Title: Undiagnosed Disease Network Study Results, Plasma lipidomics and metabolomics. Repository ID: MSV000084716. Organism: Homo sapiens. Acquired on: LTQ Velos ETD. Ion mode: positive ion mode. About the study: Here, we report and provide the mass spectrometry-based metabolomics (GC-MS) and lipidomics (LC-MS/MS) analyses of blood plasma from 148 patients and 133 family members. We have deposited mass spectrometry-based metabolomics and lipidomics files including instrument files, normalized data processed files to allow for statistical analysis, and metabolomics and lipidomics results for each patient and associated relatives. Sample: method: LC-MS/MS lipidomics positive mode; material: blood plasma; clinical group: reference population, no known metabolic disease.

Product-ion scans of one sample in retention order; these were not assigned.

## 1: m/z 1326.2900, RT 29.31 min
636.761 (76), 674.812 (71), 675.781 (86), 846.034 (65), 1026.471 (89), 1196.256 (89), 1197.564 (68), 1290.667 (100), 1292.176 (96), 1307.969 (88)

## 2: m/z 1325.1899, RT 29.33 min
673.769 (93), 674.885 (100), 786.671 (13), 921.008 (19), 1024.039 (27), 1025.016 (22), 1196.186 (19), 1263.295 (25), 1270.646 (34), 1304.999 (32)

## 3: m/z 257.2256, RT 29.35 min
121.116 (27), 135.097 (51), 147.138 (65), 149.127 (35), 161.144 (77), 163.159 (14), 175.145 (100), 187.208 (22), 201.172 (48), 215.206 (18)

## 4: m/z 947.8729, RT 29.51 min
575.588 (9), 647.710 (23), 648.766 (16), 649.753 (12), 673.722 (13), 674.698 (15), 887.966 (13), 929.928 (12), 930.882 (15), 947.866 (100)

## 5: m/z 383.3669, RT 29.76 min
161.191 (3), 243.241 (3), 247.264 (3), 257.192 (4), 295.144 (3), 301.274 (4), 323.199 (4), 327.131 (5), 365.279 (11), 383.361 (100)

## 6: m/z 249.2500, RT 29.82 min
118.147 (27), 132.147 (100), 189.068 (3), 231.183 (11)

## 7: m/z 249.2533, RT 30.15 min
118.156 (27), 132.124 (100), 189.183 (3), 191.184 (2), 231.133 (11)

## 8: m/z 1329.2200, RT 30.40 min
675.661 (28), 676.730 (23), 993.995 (4), 1213.362 (3), 1244.378 (3), 1269.031 (10), 1293.170 (3), 1310.922 (11), 1311.850 (4), 1329.229 (100)

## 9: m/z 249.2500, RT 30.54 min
118.118 (26), 132.101 (100), 189.077 (2), 231.222 (10), 249.251 (4)

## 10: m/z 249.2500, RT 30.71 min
118.119 (29), 132.155 (100), 231.154 (10)

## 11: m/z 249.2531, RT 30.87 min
118.115 (30), 132.091 (100), 189.091 (2), 203.231 (2), 231.160 (10)

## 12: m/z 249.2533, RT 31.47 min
118.117 (28), 132.114 (100), 231.194 (10)

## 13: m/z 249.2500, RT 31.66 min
118.145 (29), 132.154 (100), 189.105 (3), 231.141 (11)

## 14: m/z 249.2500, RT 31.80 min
118.161 (30), 132.172 (100), 189.220 (3), 203.182 (3), 231.169 (11)

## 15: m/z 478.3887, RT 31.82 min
365.161 (11), 391.235 (15), 418.292 (32), 419.248 (37), 420.225 (22), 421.242 (25), 435.330 (13), 443.226 (24), 460.412 (89), 461.336 (100)

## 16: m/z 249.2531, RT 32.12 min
118.102 (27), 132.107 (100), 189.091 (3), 203.147 (3), 231.147 (11)

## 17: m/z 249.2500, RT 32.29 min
118.133 (30), 132.145 (100), 189.055 (2), 203.202 (2), 207.052 (2), 231.141 (13)

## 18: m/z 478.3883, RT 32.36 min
391.330 (18), 393.188 (18), 417.673 (16), 418.368 (28), 419.237 (33), 420.340 (24), 421.268 (25), 443.233 (20), 460.411 (70), 461.302 (100)

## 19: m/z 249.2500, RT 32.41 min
118.101 (29), 132.141 (100), 231.205 (11)

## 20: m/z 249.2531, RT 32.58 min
118.122 (28), 132.126 (100), 189.091 (2), 207.100 (2), 231.148 (11)

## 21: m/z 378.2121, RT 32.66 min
123.080 (75), 130.126 (39), 138.092 (39), 220.129 (38), 255.059 (39), 317.147 (100), 321.963 (40), 337.132 (39), 360.115 (61), 360.257 (84)

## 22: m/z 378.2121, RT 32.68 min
99.088 (16), 290.221 (11), 292.791 (14), 318.145 (38), 319.209 (29), 320.255 (11), 342.269 (10), 343.255 (17), 360.286 (100), 361.316 (38)

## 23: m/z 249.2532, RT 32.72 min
118.101 (29), 132.102 (100), 231.158 (12)

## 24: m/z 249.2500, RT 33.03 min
118.142 (31), 132.144 (100), 191.117 (2), 231.174 (11)

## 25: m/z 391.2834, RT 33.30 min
71.068 (17), 113.051 (28), 148.983 (100), 149.987 (46), 166.953 (18), 279.098 (47), 280.165 (89), 332.083 (18), 374.249 (39), 375.253 (30)

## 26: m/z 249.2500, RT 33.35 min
118.113 (28), 132.163 (100), 189.172 (3), 203.260 (3), 231.136 (11)

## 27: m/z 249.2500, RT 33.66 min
118.128 (30), 132.115 (100), 189.217 (3), 191.186 (2), 203.132 (2), 207.204 (2), 231.167 (11)

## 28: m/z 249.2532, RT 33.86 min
118.096 (31), 132.154 (100), 206.977 (3), 231.250 (10)

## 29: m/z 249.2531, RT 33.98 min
118.132 (28), 132.144 (100), 189.194 (3), 203.225 (3), 231.166 (11)
